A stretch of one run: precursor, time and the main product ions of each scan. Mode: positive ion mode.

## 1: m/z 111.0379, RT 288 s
85.5197	43
88.5238	57
90.5252	56
98.5116	93
99.0139	100
99.5301	21
102.7206	52

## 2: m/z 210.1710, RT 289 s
95.0867	34
100.0982	100
107.0715	44
109.0637	61
127.0769	28
139.0770	41
149.0568	84
150.0631	57
151.1658	35
153.0906	41
157.0963	35
158.0771	45
160.0452	15
165.1351	66
173.1311	37
175.0274	45
188.0291	55
189.0336	55
194.0935	48

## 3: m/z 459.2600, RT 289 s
103.0756	52
107.0847	57
126.9716	57
151.1121	54
163.1459	55
164.1072	54
167.1106	63
181.1234	58
225.1603	54
229.1392	54
249.1888	53
253.1470	100
271.1560	71
285.1119	55
306.1711	87
308.1536	53
335.1479	61
400.7275	57
433.2250	54
439.2266	76
439.2654	54
440.2878	63

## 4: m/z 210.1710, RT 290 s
100.0983	100
101.1030	25
106.0433	23
107.0858	21
134.9628	17
137.0540	23
138.1220	47
143.9149	27
144.9375	24
147.1187	19
149.0592	37
168.0756	30
173.1388	24
175.0965	17
177.0689	25
182.1012	23
191.0231	25
192.1237	22
193.1003	33
193.1335	32
193.1639	24
195.1167	20

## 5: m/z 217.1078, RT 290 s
111.0416	29
129.0543	15
135.0806	26
153.0512	32
155.0498	27
155.0766	26
173.0822	26
174.0870	32
197.0095	33
199.0040	30
199.0994	15
199.1330	30
211.2283	34
217.1046	100

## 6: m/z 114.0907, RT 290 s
92.0637	18
114.0907	100

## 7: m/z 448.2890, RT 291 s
81.0676	31
103.0472	38
123.0431	33
124.1204	37
133.0678	35
133.0825	41
155.0684	37
163.1458	57
177.1244	46
189.1095	54
211.1069	45
233.1003	31
244.1619	40
245.1411	100
245.1694	31
247.0374	34
269.1554	35
279.0518	33
291.1621	37
329.3897	48
414.2505	31
415.2788	31

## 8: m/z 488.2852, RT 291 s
95.0847	39
99.0467	34
160.9947	31
161.0956	35
173.0813	40
195.1417	31
213.1104	31
223.1274	36
227.1226	82
245.1349	100
246.1353	34
287.1529	43
311.6916	32
333.1744	33
336.6852	51
407.2562	32
433.2165	31
435.3251	36
445.2863	32
453.2437	63
453.3318	54
471.2474	34

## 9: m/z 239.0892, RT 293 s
83.8949	9
105.0365	7
111.0742	10
128.1323	13
141.0933	8
153.1029	6
162.0811	3
163.0786	12
163.1052	8
167.0308	8
199.1162	9
203.1309	9
207.1312	15
209.1129	12
218.1137	9
220.9649	9
223.1363	10
223.1720	8
239.0874	100

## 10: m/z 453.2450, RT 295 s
121.1003	19
126.1038	19
193.0810	18
207.8384	19
210.1000	22
228.1230	20
229.1304	20
234.1950	18
235.0872	20
245.1382	21
259.1238	23
283.1614	20
314.0404	22
317.0845	22
318.2006	20
319.6775	20
327.1493	23
345.1604	19
353.2065	23
373.2048	22
415.2550	24
453.2465	100

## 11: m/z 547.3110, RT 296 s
83.0829	41
109.0999	52
143.1131	42
158.0544	49
159.1184	43
199.0960	54
223.1807	42
227.1259	50
228.1349	43
279.0949	41
344.1296	47
359.1976	75
369.2290	43
387.1974	75
397.2148	46
411.2713	52
455.6612	41
511.2976	39
512.2899	41
529.2949	46
529.3294	43
547.3078	100

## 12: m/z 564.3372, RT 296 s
109.0262	61
122.0823	58
147.0439	63
177.0586	58
191.1411	60
197.0708	71
199.0965	59
217.0989	65
227.1251	100
261.1405	58
279.1945	55
355.2043	50
360.2803	52
369.2213	53
379.2198	55
446.2557	50
462.5018	69
480.3446	66
529.2877	96
536.3503	57
549.3142	83
561.3208	73

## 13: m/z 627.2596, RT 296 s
97.0703	17
122.0779	14
151.9758	17
197.1378	13
207.1368	13
215.0883	15
239.0632	14
243.0603	12
253.1045	12
259.0821	18
289.1978	14
304.1878	12
308.0800	15
318.1650	14
333.2469	13
344.1396	16
429.2536	13
493.2748	13
525.1983	13
575.4059	13
607.3632	13
627.2610	100

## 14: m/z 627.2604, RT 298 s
106.8822	11
127.0745	11
143.0695	13
155.0720	11
157.0688	11
159.0984	11
162.1064	14
181.0832	11
209.1157	12
217.1039	11
217.1575	11
227.1344	12
246.1633	12
325.1496	12
347.1799	12
356.7272	12
397.1814	10
421.2349	12
463.2890	14
491.2020	11
502.2474	10
627.2651	100

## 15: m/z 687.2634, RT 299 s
105.0344	7
117.0804	6
123.0815	6
167.1052	6
175.0824	5
213.0233	6
238.1512	6
245.0790	6
316.2978	9
327.1599	5
353.1092	6
453.2075	5
455.2199	5
511.2465	5
530.1895	5
566.7739	5
580.3807	6
586.2816	5
651.3705	5
656.1414	5
672.9449	7
687.2637	100

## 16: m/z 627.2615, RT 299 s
121.1046	33
123.0815	29
151.1119	31
192.9759	27
193.1168	25
207.1053	30
220.0673	25
235.0658	25
235.1451	30
237.1429	30
303.1520	28
341.1977	27
344.1313	64
369.2786	25
443.1701	25
469.2512	25
475.2735	27
483.2332	28
538.3410	31
583.0465	32
593.3690	25
627.2599	100

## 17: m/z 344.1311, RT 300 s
95.0847	8
97.1016	11
127.0969	8
155.0701	16
156.0744	9
164.0383	11
179.0637	9
181.0644	16
194.9084	8
201.0733	8
207.0538	8
214.0779	8
236.0792	10
241.0715	9
251.0784	20
264.1593	9
273.0611	8
309.2046	16
316.1542	8
317.0895	9
322.1183	11
344.1321	100

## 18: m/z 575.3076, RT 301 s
125.0607	42
125.0968	31
157.0831	25
171.1018	23
175.0932	29
189.1130	38
213.1119	73
227.1282	92
231.1215	23
245.1554	30
351.1772	27
365.1977	27
369.1936	23
387.2034	100
397.2276	30
401.2184	42
402.2161	23
439.2689	25
524.3153	23
539.2836	41
540.2864	23
557.2908	62

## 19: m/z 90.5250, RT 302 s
88.0233	100

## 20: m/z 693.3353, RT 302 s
122.0828	73
147.0489	52
155.0675	100
156.0764	52
165.0916	55
173.0770	83
217.1069	58
245.1664	63
281.1180	52
324.1970	54
363.1768	68
367.1542	53
377.1905	52
378.1757	59
407.1882	54
444.2761	58
562.2637	61
635.0493	55
674.3801	54
677.4242	57
690.3542	71
693.3345	84

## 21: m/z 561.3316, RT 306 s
107.0839	33
125.0971	46
135.0831	31
153.0894	31
155.0684	40
171.1007	29
179.1091	48
213.1125	38
227.1266	66
245.1353	33
355.2111	36
369.2276	39
373.2250	51
385.2421	25
387.2374	84
388.2428	35
401.2136	64
415.2321	29
525.3024	70
543.3210	100
545.3245	37
561.3260	31

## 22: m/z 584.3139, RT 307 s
127.0747	45
127.1128	52
135.0844	46
139.0723	49
211.0956	56
271.0964	54
273.1756	45
291.1963	52
307.1878	45
329.1988	47
332.1885	53
341.1578	59
363.2263	50
397.2373	48
398.6729	51
423.1937	93
493.3329	44
536.2637	50
551.3469	49
565.3228	45
581.3066	85
584.3119	100

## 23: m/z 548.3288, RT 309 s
99.0429	56
127.1195	55
153.0931	55
195.1030	55
217.1438	50
227.1176	54
229.1414	100
235.1332	61
238.1331	53
251.1163	50
261.1127	55
279.0355	56
283.1985	52
294.1653	53
325.1857	56
335.2244	78
402.2612	63
415.1009	53
496.5437	54
511.3686	52
546.3788	92
548.3268	62

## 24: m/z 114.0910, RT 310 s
112.1243	19
114.0901	100

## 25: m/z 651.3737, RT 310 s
105.0691	34
177.1034	38
189.1135	33
227.1306	90
228.1322	32
232.1371	31
261.1504	33
297.1802	33
305.1736	34
399.1968	33
410.2708	37
415.2331	43
427.2285	39
441.3103	41
445.2478	100
551.3668	36
572.3327	35
596.3516	52
633.4073	33
648.3438	43
649.3644	51
651.3804	58

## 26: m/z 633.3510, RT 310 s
91.0537	37
125.0946	61
185.1399	41
189.1113	62
191.1120	50
191.1386	39
215.1410	38
227.1266	70
231.2172	43
245.1390	56
284.1761	44
333.1964	37
397.2197	40
399.2336	94
415.1292	39
415.2314	100
427.2381	56
431.1503	41
445.2381	77
471.2736	48
569.3225	48
616.3541	54

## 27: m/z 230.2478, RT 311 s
97.0996	8
150.0581	4
155.1091	5
157.1011	5
167.9492	2
171.1772	5
184.0701	7
211.9395	5
212.2310	5
213.1133	5
230.2470	100

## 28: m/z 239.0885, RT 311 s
164.0809	28
195.1749	19
217.1370	24
218.0813	18
221.0328	22
221.1510	17
223.1302	15
229.0817	25
233.2740	11
239.0866	100

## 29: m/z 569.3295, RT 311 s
105.0690	8
109.0968	9
121.1024	17
125.0967	14
183.0958	19
233.0828	8
291.0975	9
315.1899	9
381.2224	15
397.1693	8
409.2174	11
410.2315	8
433.2080	10
436.2877	8
466.2269	9
521.5781	9
531.3346	10
535.3245	9
549.2117	8
552.3188	9
567.3380	13
569.3289	100

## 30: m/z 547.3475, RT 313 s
83.0485	52
171.1051	59
213.1620	58
217.1400	77
227.1335	100
231.1445	59
233.2742	53
237.1400	54
245.1414	54
278.2156	54
284.2162	58
369.2159	95
387.2329	62
401.2372	65
415.2302	69
494.3132	54
497.3631	54
519.0164	67
527.0013	58
529.3286	85
530.3501	77
545.3157	62

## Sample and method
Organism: Homo sapiens
MS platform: maXis
Sample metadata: material: skin swab; extract: ethanol-water (1:1); method: C18 reverse phase, ESI positive, maXis; clinical group: psoriasis
Title: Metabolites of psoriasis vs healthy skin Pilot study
